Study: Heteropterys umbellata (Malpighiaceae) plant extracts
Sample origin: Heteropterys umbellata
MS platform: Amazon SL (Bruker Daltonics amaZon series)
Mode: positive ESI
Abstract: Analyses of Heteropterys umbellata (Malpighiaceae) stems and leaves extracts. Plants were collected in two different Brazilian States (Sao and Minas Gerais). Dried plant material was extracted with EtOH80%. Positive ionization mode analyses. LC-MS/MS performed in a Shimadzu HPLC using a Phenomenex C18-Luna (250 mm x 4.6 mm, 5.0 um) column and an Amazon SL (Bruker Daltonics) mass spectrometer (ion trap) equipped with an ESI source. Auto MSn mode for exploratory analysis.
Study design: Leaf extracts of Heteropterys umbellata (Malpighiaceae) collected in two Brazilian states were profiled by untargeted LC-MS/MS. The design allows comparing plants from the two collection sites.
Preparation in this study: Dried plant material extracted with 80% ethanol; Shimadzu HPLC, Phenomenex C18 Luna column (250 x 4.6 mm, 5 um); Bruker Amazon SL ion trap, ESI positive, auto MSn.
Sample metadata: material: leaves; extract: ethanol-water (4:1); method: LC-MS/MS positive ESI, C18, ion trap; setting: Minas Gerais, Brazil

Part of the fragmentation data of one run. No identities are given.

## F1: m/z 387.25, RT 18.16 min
{"productMz": [184.00, 196.07, 212.07, 220.92, 226.07, 237.07, 268.05, 268.49, 269.19, 293.07, 315.08, 340.09, 340.53, 341.03, 356.10, 359.07, 369.94, 387.07], "intensity": [90, 16, 11, 98, 49, 19, 349, 33, 26, 13, 19, 999, 123, 62, 44, 17, 10, 56]}

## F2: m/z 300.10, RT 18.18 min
{"productMz": [101.56, 109.32, 127.20, 181.01, 181.49, 253.05, 253.54], "intensity": [131, 529, 145, 999, 66, 811, 40]}

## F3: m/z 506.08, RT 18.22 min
{"productMz": [197.06, 209.03, 213.08, 223.07, 223.94, 259.07, 271.05, 283.09, 285.17, 298.32, 299.19, 302.07, 340.07, 356.04, 357.09, 372.32, 373.06, 387.07, 387.56, 388.08, 405.20, 413.20, 431.17, 432.16, 453.20, 471.20, 488.05, 489.20], "intensity": [53, 42, 28, 23, 23, 22, 47, 30, 108, 32, 32, 30, 220, 180, 105, 28, 22, 999, 76, 97, 40, 24, 114, 49, 27, 29, 28, 39]}

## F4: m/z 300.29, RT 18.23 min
{"productMz": [109.47, 109.78, 127.11, 143.20, 167.31, 169.07, 175.07, 181.00, 199.06, 203.27, 209.07, 217.19, 226.97, 235.07, 243.07, 244.93, 253.08, 254.07, 255.11, 263.11, 265.28, 281.30, 282.13, 283.06, 283.47, 284.32, 290.07, 300.15], "intensity": [705, 140, 200, 204, 368, 143, 300, 790, 290, 228, 145, 141, 189, 239, 344, 157, 999, 185, 495, 318, 196, 259, 243, 956, 240, 143, 351, 463]}

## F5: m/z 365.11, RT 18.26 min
{"productMz": [108.45, 109.38, 115.23, 127.12, 127.57, 161.36, 161.91, 181.15, 228.00, 246.03, 246.45, 253.05, 253.45, 300.07, 300.54, 318.13, 345.76, 347.05, 347.52, 347.96], "intensity": [16, 33, 27, 122, 11, 25, 11, 75, 36, 512, 67, 84, 11, 912, 76, 99, 35, 999, 81, 12]}

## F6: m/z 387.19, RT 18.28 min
{"productMz": [267.87, 268.34, 271.07, 340.06, 340.56, 356.07], "intensity": [352, 25, 38, 999, 60, 102]}

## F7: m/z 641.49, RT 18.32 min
{"productMz": [196.97, 210.99, 254.07, 255.07, 271.08, 285.11, 311.21, 325.17, 343.32, 345.15, 359.11, 361.09, 375.14, 408.97, 417.22, 419.18, 420.31, 433.16, 459.83, 493.13, 505.07, 507.32, 546.82, 553.20, 567.28, 568.17, 594.08, 607.17], "intensity": [480, 377, 255, 257, 999, 827, 302, 387, 301, 706, 416, 217, 201, 221, 254, 207, 204, 927, 209, 221, 225, 215, 191, 341, 983, 344, 228, 431]}

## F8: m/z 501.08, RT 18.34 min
{"productMz": [179.19, 181.03, 193.09, 223.15, 228.12, 239.12, 246.03, 253.11, 267.12, 271.10, 283.11, 293.17, 300.07, 313.13, 318.04, 341.14, 347.08, 347.50, 353.08, 357.15, 365.09, 365.56, 369.19, 465.21, 466.11, 467.20, 482.32, 483.29], "intensity": [56, 58, 57, 86, 87, 63, 211, 111, 66, 57, 79, 73, 541, 84, 74, 216, 657, 107, 82, 59, 999, 109, 54, 69, 65, 83, 109, 113]}

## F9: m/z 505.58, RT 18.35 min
{"productMz": [181.16, 197.08, 209.01, 210.02, 211.10, 225.10, 245.23, 271.06, 278.96, 283.04, 285.06, 297.22, 315.12, 323.09, 340.01, 345.06, 356.14, 357.11, 387.08, 431.20, 468.22, 469.11, 471.25, 473.17, 486.18, 487.30, 487.69, 488.24], "intensity": [179, 283, 425, 290, 263, 249, 186, 241, 226, 356, 473, 236, 191, 259, 375, 202, 226, 317, 736, 708, 198, 285, 272, 222, 214, 999, 289, 505]}

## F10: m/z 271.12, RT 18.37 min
{"productMz": [124.27, 137.20, 165.07, 195.07, 197.10, 197.55, 221.19, 237.07, 237.33, 237.68], "intensity": [133, 172, 222, 64, 999, 78, 23, 434, 183, 22]}

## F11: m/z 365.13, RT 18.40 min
{"productMz": [127.20, 137.19, 181.07, 227.95, 246.04, 246.46, 299.35, 300.02, 300.42, 300.81, 318.04, 318.40, 347.12, 347.62, 347.97], "intensity": [59, 57, 79, 59, 437, 42, 160, 999, 122, 13, 150, 22, 860, 102, 85]}

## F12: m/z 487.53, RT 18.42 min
{"productMz": [137.07, 177.07, 193.20, 228.19, 232.20, 234.82, 249.20, 275.07, 293.07, 318.95, 333.95, 337.32, 362.70, 371.22, 393.45, 397.07, 399.35, 415.19, 442.16, 443.45, 444.06, 444.95, 451.25, 452.32, 456.70, 460.32, 469.23, 469.58], "intensity": [261, 283, 662, 231, 344, 252, 478, 188, 500, 270, 205, 375, 180, 310, 245, 805, 366, 175, 187, 259, 197, 239, 631, 258, 480, 178, 999, 172]}

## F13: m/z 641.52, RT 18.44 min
{"productMz": [197.15, 211.05, 224.96, 239.03, 251.13, 255.09, 267.27, 271.11, 277.07, 285.10, 291.17, 327.29, 345.18, 359.21, 362.07, 385.03, 399.21, 408.87, 419.21, 433.21, 475.35, 510.19, 525.22, 567.27, 582.30, 583.15, 610.24, 620.21], "intensity": [220, 311, 149, 149, 176, 149, 165, 999, 149, 358, 199, 166, 762, 603, 174, 145, 191, 159, 506, 212, 167, 197, 187, 887, 164, 186, 160, 144]}

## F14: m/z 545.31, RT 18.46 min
{"productMz": [193.07, 208.97, 239.69, 251.08, 255.12, 267.07, 269.12, 283.03, 293.25, 295.24, 297.07, 307.20, 318.15, 325.24, 339.17, 340.07, 351.32, 359.18, 367.28, 369.15, 371.14, 387.82, 396.20, 413.21, 429.02, 471.08, 513.18, 527.19], "intensity": [894, 918, 504, 499, 703, 598, 638, 435, 490, 729, 749, 999, 498, 803, 479, 477, 642, 452, 400, 585, 577, 435, 437, 557, 546, 474, 431, 885]}

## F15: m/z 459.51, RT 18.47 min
{"productMz": [137.15, 141.19, 181.19, 183.15, 209.06, 213.07, 255.14, 267.08, 269.11, 285.07, 293.07, 299.95, 301.28, 311.12, 312.98, 327.15, 329.13, 339.11, 385.17, 387.07, 397.04, 411.96, 413.22, 423.21, 425.27, 435.83, 441.22, 443.30], "intensity": [300, 242, 223, 318, 486, 253, 403, 346, 500, 328, 211, 238, 266, 424, 593, 432, 378, 289, 698, 236, 280, 347, 428, 308, 587, 216, 999, 605]}

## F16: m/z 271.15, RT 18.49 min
{"productMz": [137.07, 137.45, 139.11, 139.54, 196.99, 197.95, 198.34], "intensity": [553, 38, 999, 89, 218, 438, 33]}

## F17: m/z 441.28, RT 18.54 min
{"productMz": [127.32, 139.07, 139.50, 155.07, 244.07, 244.45, 266.95, 267.39, 279.19, 307.07, 318.95, 319.37, 329.07, 329.46, 334.19, 336.95, 337.39, 350.07, 350.45, 366.20, 379.20, 379.63, 396.20, 413.20, 422.07, 423.26, 423.93, 424.36], "intensity": [55, 498, 42, 69, 219, 15, 840, 69, 204, 132, 343, 36, 197, 14, 155, 599, 45, 196, 17, 129, 525, 45, 150, 148, 318, 999, 532, 47]}

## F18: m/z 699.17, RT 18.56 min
{"productMz": [195.11, 197.09, 211.13, 237.11, 251.07, 255.17, 271.09, 285.07, 309.22, 329.13, 345.08, 351.07, 359.15, 361.17, 403.27, 415.17, 419.20, 435.20, 477.21, 491.24, 493.31, 507.25, 551.16, 610.29, 625.32, 661.95, 662.73, 665.33], "intensity": [434, 566, 583, 800, 389, 515, 873, 905, 907, 753, 921, 408, 494, 516, 807, 483, 500, 478, 722, 959, 627, 440, 530, 434, 999, 387, 484, 670]}

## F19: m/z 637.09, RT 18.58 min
{"productMz": [197.03, 209.07, 253.05, 271.13, 283.07, 284.17, 297.05, 299.16, 308.17, 327.19, 341.19, 357.23, 359.11, 371.09, 383.09, 415.23, 475.30, 477.27, 489.11, 505.29, 547.35, 563.28, 587.44, 589.29, 603.18, 618.33, 619.42, 620.24], "intensity": [783, 760, 389, 858, 628, 397, 599, 449, 389, 503, 627, 999, 566, 412, 395, 446, 513, 567, 523, 419, 683, 552, 510, 416, 476, 737, 487, 756]}

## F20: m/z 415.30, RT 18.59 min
{"productMz": [123.18, 137.07, 177.02, 181.09, 193.08, 197.08, 207.08, 209.08, 211.04, 223.26, 225.08, 239.19, 255.13, 265.02, 267.10, 267.52, 283.01, 284.24, 295.11, 323.12, 327.14, 341.21, 378.21, 379.16, 381.04, 383.22, 396.25, 397.28], "intensity": [213, 176, 176, 169, 539, 218, 437, 999, 859, 242, 175, 160, 538, 178, 754, 156, 350, 167, 262, 267, 378, 766, 602, 313, 245, 372, 732, 179]}

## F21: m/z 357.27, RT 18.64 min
{"productMz": [123.29, 182.95, 183.32, 197.17, 197.60, 198.07, 208.07, 208.50, 209.07, 223.08, 223.48, 285.07, 285.50, 297.07, 297.50, 299.07, 309.05, 323.22, 323.46], "intensity": [13, 123, 11, 259, 26, 109, 147, 17, 204, 999, 115, 212, 20, 288, 27, 82, 18, 125, 15]}

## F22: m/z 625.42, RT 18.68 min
{"productMz": [195.03, 197.06, 212.07, 237.08, 255.18, 269.06, 271.15, 327.13, 328.02, 329.24, 343.19, 345.17, 403.22, 417.24, 419.12, 439.07, 477.18, 493.20, 540.45, 550.20, 551.17, 555.55, 567.26, 571.17, 571.81, 576.98, 593.11, 607.22], "intensity": [522, 347, 240, 217, 399, 444, 611, 455, 316, 263, 642, 661, 346, 418, 329, 211, 373, 302, 256, 213, 999, 293, 216, 284, 259, 220, 257, 302]}

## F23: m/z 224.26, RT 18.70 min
{"productMz": [123.38, 149.11, 165.05, 177.17, 179.20, 184.07, 195.12, 196.07, 205.10, 207.04, 224.10, 224.46], "intensity": [14, 9, 36, 9, 7, 6, 21, 6, 33, 9, 999, 159]}

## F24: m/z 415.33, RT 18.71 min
{"productMz": [123.26, 133.20, 161.17, 171.11, 179.15, 193.05, 207.08, 209.09, 210.05, 211.16, 223.05, 239.07, 241.09, 255.18, 267.15, 268.14, 283.22, 323.14, 327.23, 341.07, 345.01, 360.21, 378.18, 379.29, 396.17, 397.26, 399.07, 409.57], "intensity": [443, 275, 238, 433, 330, 578, 246, 821, 419, 251, 300, 318, 326, 711, 999, 383, 281, 427, 320, 830, 314, 289, 497, 304, 836, 872, 354, 285]}

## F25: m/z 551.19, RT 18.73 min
{"productMz": [195.07, 210.94, 211.33, 214.07, 214.49, 253.07, 254.95, 255.33, 269.17, 271.07, 271.50, 328.07, 328.45, 343.20, 343.63, 403.23, 403.45, 419.20, 419.64, 477.20, 477.64], "intensity": [80, 587, 41, 405, 36, 99, 252, 21, 34, 999, 104, 574, 43, 576, 47, 118, 39, 509, 35, 764, 65]}

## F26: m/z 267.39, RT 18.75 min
{"productMz": [122.20, 123.07, 151.32, 151.73, 161.20, 179.20, 179.61, 209.05, 209.45, 210.13, 210.53, 239.20, 248.07, 248.50, 248.95, 249.38, 250.20, 250.57, 267.08], "intensity": [309, 137, 504, 51, 269, 534, 52, 979, 92, 394, 45, 267, 785, 86, 999, 85, 410, 33, 193]}

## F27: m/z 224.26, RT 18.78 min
{"productMz": [123.25, 147.18, 149.13, 165.17, 167.07, 180.97, 187.20, 195.18, 205.10, 205.96, 207.18, 224.12, 224.48], "intensity": [15, 7, 9, 17, 8, 6, 16, 17, 17, 8, 20, 999, 155]}

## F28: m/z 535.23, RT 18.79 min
{"productMz": [181.04, 195.11, 209.09, 211.06, 212.99, 237.09, 239.02, 242.15, 250.98, 253.16, 255.10, 267.15, 269.12, 270.98, 295.07, 313.10, 329.25, 343.18, 355.07, 371.30, 387.20, 403.33, 404.22, 415.20, 461.20, 489.32, 517.16, 525.45], "intensity": [209, 255, 598, 484, 289, 387, 228, 212, 234, 311, 895, 267, 880, 363, 197, 274, 629, 383, 261, 270, 669, 307, 272, 226, 999, 324, 763, 202]}

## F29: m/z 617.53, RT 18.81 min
{"productMz": [195.20, 209.13, 255.07, 267.12, 279.10, 304.95, 313.12, 323.05, 324.09, 329.10, 339.03, 341.12, 345.22, 353.37, 355.21, 363.32, 369.15, 385.19, 410.20, 413.20, 457.43, 486.20, 529.17, 530.45, 580.04, 588.71, 598.27, 607.71], "intensity": [318, 736, 310, 999, 295, 316, 579, 362, 440, 781, 348, 344, 859, 433, 520, 304, 355, 843, 465, 757, 308, 339, 539, 387, 339, 322, 308, 462]}

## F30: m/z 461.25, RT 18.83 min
{"productMz": [137.07, 197.07, 239.13, 239.50, 269.08, 270.94, 280.94, 281.37, 313.16, 327.06, 327.47, 329.07, 329.48, 379.95, 380.35, 385.20, 385.61, 386.49, 387.16, 387.55, 427.07], "intensity": [445, 312, 619, 42, 156, 122, 978, 87, 71, 850, 102, 803, 81, 999, 99, 766, 77, 489, 610, 49, 442]}

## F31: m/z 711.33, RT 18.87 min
{"productMz": [209.94, 255.18, 271.20, 283.00, 313.04, 320.03, 322.19, 341.29, 345.07, 357.20, 373.19, 383.19, 401.07, 403.17, 429.24, 429.94, 431.20, 435.22, 489.36, 501.57, 505.23, 558.09, 607.20, 637.24, 640.07, 675.29, 692.34, 701.07], "intensity": [544, 392, 809, 539, 414, 493, 510, 612, 450, 481, 399, 391, 495, 694, 567, 425, 555, 669, 460, 389, 401, 615, 576, 417, 402, 999, 498, 428]}

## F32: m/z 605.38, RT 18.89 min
{"productMz": [209.16, 239.00, 251.05, 253.12, 264.06, 267.09, 271.03, 281.03, 301.29, 309.17, 325.22, 327.16, 342.14, 345.17, 357.11, 371.21, 399.21, 457.13, 481.20, 505.21, 526.96, 531.40, 546.20, 569.32, 571.95, 586.39, 587.29, 595.82], "intensity": [999, 295, 287, 442, 287, 285, 669, 305, 305, 642, 605, 754, 289, 401, 416, 650, 439, 367, 326, 322, 316, 409, 438, 481, 334, 358, 450, 367]}

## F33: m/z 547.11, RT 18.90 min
{"productMz": [197.08, 221.07, 224.16, 251.07, 253.07, 255.14, 267.13, 271.02, 283.08, 285.14, 297.18, 311.33, 325.31, 326.16, 327.19, 329.26, 341.09, 353.20, 355.10, 397.20, 399.26, 415.17, 455.20, 459.28, 472.24, 473.13, 489.13, 529.02], "intensity": [459, 286, 359, 300, 281, 539, 463, 340, 441, 281, 539, 405, 390, 294, 309, 297, 682, 285, 524, 331, 331, 938, 360, 339, 370, 999, 427, 481]}

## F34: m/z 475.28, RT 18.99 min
{"productMz": [183.13, 195.26, 197.06, 209.00, 212.15, 243.07, 252.98, 254.99, 267.05, 269.13, 271.07, 283.15, 285.15, 295.16, 311.05, 327.26, 329.22, 345.12, 351.20, 387.12, 401.14, 433.82, 437.98, 438.32, 439.23, 440.20, 457.30, 458.21], "intensity": [442, 411, 333, 261, 329, 327, 494, 464, 656, 304, 598, 405, 914, 374, 329, 327, 375, 638, 277, 811, 747, 317, 493, 262, 749, 264, 999, 322]}

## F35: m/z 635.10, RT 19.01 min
{"productMz": [197.18, 223.02, 235.13, 281.06, 283.07, 285.17, 309.13, 325.19, 329.23, 341.09, 343.22, 357.27, 388.09, 415.21, 429.20, 442.21, 445.23, 460.32, 481.09, 502.23, 531.32, 547.23, 560.82, 577.03, 578.82, 591.33, 599.36, 617.23], "intensity": [414, 409, 324, 601, 969, 324, 422, 315, 297, 691, 253, 532, 558, 360, 323, 252, 999, 280, 282, 413, 258, 480, 593, 361, 393, 282, 398, 359]}

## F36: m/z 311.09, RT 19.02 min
{"productMz": [99.45, 123.19, 124.32, 137.24, 155.28, 205.08, 209.07, 225.17, 225.94, 231.03, 234.20, 237.07, 246.58, 252.07, 252.97, 257.12, 264.94, 266.25, 267.95, 289.20, 290.95, 292.06, 293.20, 294.07, 302.70, 307.12, 311.13, 311.46], "intensity": [95, 133, 100, 235, 79, 83, 77, 91, 125, 414, 106, 112, 87, 87, 167, 133, 128, 127, 82, 103, 142, 170, 366, 87, 102, 90, 999, 206]}

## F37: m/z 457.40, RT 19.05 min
{"productMz": [153.32, 157.07, 169.19, 175.07, 191.20, 200.94, 239.19, 241.82, 242.21, 242.94, 243.34, 263.94, 279.19, 313.11, 313.35, 317.07, 324.07, 324.44, 351.19, 358.07, 359.32, 359.73, 367.20, 413.07, 438.19, 439.23, 439.60, 440.28], "intensity": [43, 46, 78, 80, 56, 89, 41, 166, 18, 150, 15, 87, 57, 105, 20, 107, 124, 11, 98, 16, 259, 31, 103, 97, 55, 999, 171, 35]}

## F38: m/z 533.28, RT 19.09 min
{"productMz": [195.15, 197.09, 211.07, 224.07, 228.95, 237.05, 253.16, 255.16, 267.05, 271.12, 282.99, 327.18, 329.12, 354.92, 371.17, 373.16, 401.15, 403.14, 427.60, 445.14, 456.07, 459.34, 459.65, 497.24, 497.68, 504.20, 514.05, 515.38], "intensity": [194, 300, 185, 178, 176, 218, 502, 999, 185, 511, 182, 281, 387, 187, 178, 256, 244, 474, 197, 237, 200, 627, 205, 584, 212, 268, 173, 461]}

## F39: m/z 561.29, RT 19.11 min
{"productMz": [195.00, 209.05, 223.01, 224.96, 251.04, 265.10, 267.09, 271.11, 283.14, 285.13, 297.05, 303.08, 323.14, 327.12, 339.19, 355.09, 357.05, 382.28, 386.07, 400.17, 411.18, 413.05, 431.14, 473.20, 487.16, 515.33, 542.34, 543.28], "intensity": [540, 403, 679, 702, 546, 370, 689, 779, 658, 409, 408, 382, 683, 531, 553, 446, 521, 377, 377, 429, 535, 924, 399, 626, 466, 588, 999, 901]}

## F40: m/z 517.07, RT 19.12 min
{"productMz": [181.14, 195.11, 196.95, 225.13, 237.08, 251.11, 253.29, 255.05, 268.27, 269.15, 270.88, 283.00, 285.21, 295.17, 297.07, 311.13, 313.08, 329.19, 343.20, 357.16, 369.21, 372.45, 373.08, 443.17, 481.35, 484.07, 488.20, 499.27], "intensity": [428, 453, 619, 533, 336, 597, 332, 435, 324, 354, 284, 346, 325, 527, 873, 534, 311, 556, 689, 761, 405, 306, 327, 721, 587, 373, 317, 999]}

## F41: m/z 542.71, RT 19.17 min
{"productMz": [165.07, 178.06, 225.07, 225.47, 293.07, 293.44, 334.07, 339.20, 344.82, 411.07, 462.82, 497.36, 525.32, 525.73], "intensity": [244, 69, 538, 64, 350, 28, 139, 165, 101, 303, 121, 88, 999, 124]}

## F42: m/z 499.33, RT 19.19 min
{"productMz": [184.95, 187.07, 187.47, 261.95, 262.33, 415.30, 431.57, 431.96, 434.95, 435.34, 453.20, 453.58, 471.32, 471.71, 479.82], "intensity": [179, 999, 122, 492, 62, 43, 632, 75, 593, 70, 798, 94, 743, 90, 223]}

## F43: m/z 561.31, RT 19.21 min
{"productMz": [181.09, 209.13, 211.09, 223.17, 253.12, 267.07, 269.11, 271.04, 283.05, 284.20, 297.15, 298.19, 315.16, 325.17, 341.40, 357.20, 385.95, 399.19, 401.07, 423.32, 431.19, 443.05, 457.10, 503.12, 525.18, 527.27, 542.31, 543.16], "intensity": [508, 589, 534, 419, 999, 678, 360, 522, 783, 571, 754, 456, 443, 496, 374, 347, 404, 400, 563, 619, 674, 495, 367, 380, 487, 675, 448, 610]}

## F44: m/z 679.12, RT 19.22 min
{"productMz": [232.20, 242.95, 253.19, 261.95, 267.20, 272.07, 285.20, 313.14, 327.13, 329.14, 339.20, 341.20, 356.07, 361.07, 368.99, 387.20, 401.16, 413.21, 423.20, 424.70, 445.11, 489.20, 494.07, 547.17, 591.20, 605.28, 631.69, 661.35], "intensity": [363, 477, 462, 382, 587, 391, 988, 590, 578, 813, 586, 759, 381, 479, 357, 376, 666, 586, 551, 603, 467, 367, 401, 999, 402, 558, 420, 377]}

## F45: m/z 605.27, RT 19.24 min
{"productMz": [236.95, 253.07, 267.12, 269.17, 270.98, 294.97, 306.07, 309.17, 325.10, 327.05, 329.20, 339.11, 345.30, 385.24, 387.12, 397.21, 413.26, 414.08, 443.07, 445.29, 459.22, 485.20, 488.95, 513.24, 517.20, 531.20, 558.57, 587.35], "intensity": [311, 354, 999, 665, 522, 381, 385, 574, 360, 511, 547, 447, 308, 443, 338, 422, 440, 531, 337, 545, 353, 520, 487, 337, 483, 313, 307, 817]}

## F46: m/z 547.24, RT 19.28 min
{"productMz": [181.07, 269.20, 269.59, 283.07, 339.32, 339.71, 411.32, 411.69], "intensity": [272, 771, 91, 308, 999, 111, 502, 50]}

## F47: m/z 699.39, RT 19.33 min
{"productMz": [211.09, 255.19, 255.49, 271.07, 285.35, 297.20, 327.17, 329.20, 337.08, 341.07, 345.12, 417.16, 433.11, 477.18, 491.20, 492.16, 500.95, 533.31, 541.39, 579.31, 606.20, 610.32, 625.29, 645.44, 663.11, 665.23, 667.28, 689.68], "intensity": [562, 330, 252, 333, 283, 356, 284, 999, 328, 274, 275, 525, 524, 413, 259, 569, 416, 342, 270, 333, 282, 260, 609, 287, 364, 447, 297, 553]}

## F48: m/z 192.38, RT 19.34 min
{"productMz": [162.09, 163.17, 163.99, 173.10, 175.19, 192.12, 192.48], "intensity": [7, 41, 5, 21, 25, 999, 188]}

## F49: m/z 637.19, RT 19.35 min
{"productMz": [181.11, 209.05, 211.07, 225.06, 236.84, 260.95, 267.11, 271.31, 285.09, 296.96, 309.14, 329.16, 341.12, 343.20, 345.22, 355.08, 357.06, 359.16, 371.16, 403.07, 417.16, 429.28, 505.24, 563.31, 603.34, 618.11, 619.39, 620.25], "intensity": [389, 861, 339, 531, 594, 317, 321, 494, 497, 489, 699, 689, 759, 999, 368, 412, 805, 465, 771, 385, 362, 474, 662, 643, 740, 433, 729, 321]}

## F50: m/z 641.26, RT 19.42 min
{"productMz": [195.07, 206.95, 211.16, 266.12, 271.20, 279.07, 284.21, 286.19, 309.20, 311.16, 327.20, 329.21, 339.00, 345.13, 359.14, 365.45, 401.20, 403.20, 435.08, 451.32, 477.23, 493.16, 507.21, 519.28, 565.10, 567.19, 621.70, 623.20], "intensity": [349, 518, 639, 413, 595, 407, 436, 286, 408, 425, 328, 336, 466, 582, 999, 309, 353, 288, 305, 327, 405, 400, 393, 319, 420, 745, 652, 400]}

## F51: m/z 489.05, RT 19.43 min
{"productMz": [138.99, 153.07, 193.19, 197.09, 207.41, 209.12, 218.82, 255.06, 269.13, 271.12, 281.16, 283.07, 285.11, 297.11, 322.95, 329.24, 341.19, 357.17, 395.69, 397.02, 401.08, 414.21, 415.09, 453.21, 455.09, 457.13, 470.10, 471.24], "intensity": [191, 237, 307, 592, 328, 999, 194, 202, 403, 327, 268, 250, 183, 390, 265, 378, 635, 404, 248, 275, 328, 265, 726, 273, 474, 241, 377, 857]}
